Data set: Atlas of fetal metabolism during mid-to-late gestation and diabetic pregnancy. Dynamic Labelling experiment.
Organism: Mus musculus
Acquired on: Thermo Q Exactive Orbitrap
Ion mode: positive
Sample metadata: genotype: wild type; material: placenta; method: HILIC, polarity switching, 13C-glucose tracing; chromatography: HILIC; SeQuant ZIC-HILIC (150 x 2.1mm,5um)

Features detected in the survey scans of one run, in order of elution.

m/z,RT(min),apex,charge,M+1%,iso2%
130.0782,11.83,7.9e3,-,-,-
125.0597,11.83,4.8e3,-,-,-
244.1326,11.83,4.5e3,-,-,-
136.1121,11.83,4.4e3,-,-,-
147.1058,11.88,7.2e4,-,-,-
147.1175,11.88,5.4e4,-,-,-
112.0759,11.88,5.3e4,-,-,-
499.0790,11.88,5.2e4,-,-,-
213.0939,11.88,5.1e4,-,-,-
423.1818,11.88,4.8e4,-,-,-
130.0913,11.88,4.3e4,-,-,-
487.2123,11.88,4.1e4,1,23,-
130.0903,11.88,3.4e4,-,-,-
575.2644,11.88,2.6e4,1,37,-
147.1038,11.88,2.3e4,-,-,-
509.1941,11.88,2.1e4,-,-,-
273.0679,11.88,1.8e4,-,-,-
311.0346,11.88,1.6e4,-,-,-
354.0349,11.88,1.2e4,-,-,-
369.0552,11.88,9.9e3,-,-,-
136.0756,11.88,7.4e3,-,-,-
271.1430,11.88,5.3e3,-,-,-
359.1633,11.93,1.2e5,1,10,-
148.1098,11.93,7.5e4,-,-,-
185.0685,11.93,5.5e4,-,-,-
81.0175,11.93,5.5e4,-,-,-
207.0503,11.93,5.1e4,-,-,-
101.1077,11.93,5.0e4,-,-,-
293.2176,11.93,4.7e4,-,-,-
402.1638,11.93,3.2e4,-,-,-
527.2503,11.93,3.1e4,-,-,-
315.1996,11.93,2.6e4,-,-,-
413.1635,11.93,2.6e4,-,-,-
385.0276,11.93,2.1e4,-,-,-
289.0528,11.93,1.6e4,-,-,-
111.0919,11.93,1.6e4,-,-,-
435.1454,11.93,1.2e4,-,-,-
189.0813,11.93,1.2e4,-,-,-
375.1371,11.93,1.2e4,-,-,-
152.0679,11.93,1.0e4,-,-,-
173.1090,11.93,1.0e4,-,-,-
337.1815,11.93,9.9e3,-,-,-
399.1559,11.93,9.9e3,-,-,-
212.0624,11.93,9.3e3,-,-,-
714.8920,11.93,8.2e3,-,-,-
267.0581,11.93,7.8e3,-,-,-
170.0920,11.93,7.6e3,-,-,-
97.0651,11.93,7.6e3,-,-,-
127.0502,11.93,7.4e3,-,-,-
351.0445,11.93,7.1e3,-,-,-
151.0501,11.93,7.1e3,-,-,-
85.0652,11.93,6.7e3,-,-,-
236.0807,11.93,6.2e3,-,-,-
479.1219,11.93,6.1e3,-,-,-
227.1022,11.93,4.9e3,-,-,-
240.1224,11.93,4.7e3,-,-,-
112.0872,11.99,8.3e4,-,-,-
147.1067,11.99,6.5e4,-,-,-
231.0687,11.99,3.7e4,-,-,-
174.1236,11.99,3.3e4,-,-,-
363.0458,11.99,3.3e4,-,-,-
131.0833,11.99,1.8e4,-,-,-
212.0782,11.99,1.7e4,-,-,-
445.1638,11.99,1.6e4,-,-,-
112.1086,11.99,1.6e4,-,-,-
225.0898,11.99,1.5e4,-,-,-
502.9969,11.99,1.3e4,-,-,-
285.0688,11.99,1.3e4,-,-,-
481.0151,11.99,1.0e4,-,-,-
469.0140,11.99,9.9e3,-,-,-
790.7247,11.99,9.4e3,-,-,-
416.0271,11.99,9.1e3,-,-,-
247.0426,11.99,8.6e3,-,-,-
659.8243,11.99,8.0e3,-,-,-
462.1453,11.99,6.2e3,-,-,-
183.1378,11.99,5.4e3,-,-,-
99.0444,11.99,4.8e3,-,-,-
209.0597,11.99,4.6e3,-,-,-
128.0706,12.04,2.1e4,-,-,-
263.0820,12.04,5.7e3,-,-,-
195.1380,12.04,4.7e3,-,-,-
88.0762,12.09,1.0e5,-,-,-
120.1020,12.09,5.7e4,-,-,-
737.3154,12.09,1.5e4,-,-,-
297.0403,12.09,7.1e3,-,-,-
118.0686,12.09,4.0e3,-,-,-
142.0263,12.15,6.3e3,-,-,-
215.1638,12.15,5.2e3,-,-,-
72.0814,12.20,4.2e4,-,-,-
212.1084,12.20,1.9e4,-,-,-
150.1123,12.20,7.2e3,-,-,-
262.1431,12.20,5.6e3,-,-,-
175.1251,12.25,7.2e4,-,-,-
90.0918,12.25,4.9e4,-,-,-
714.7238,12.25,8.8e3,-,-,-
313.9826,12.25,5.8e3,-,-,-
193.1583,12.25,5.5e3,-,-,-
779.6990,12.25,5.4e3,-,-,-
95.0608,12.31,1.2e5,-,-,-
212.1056,12.31,5.2e4,-,-,-
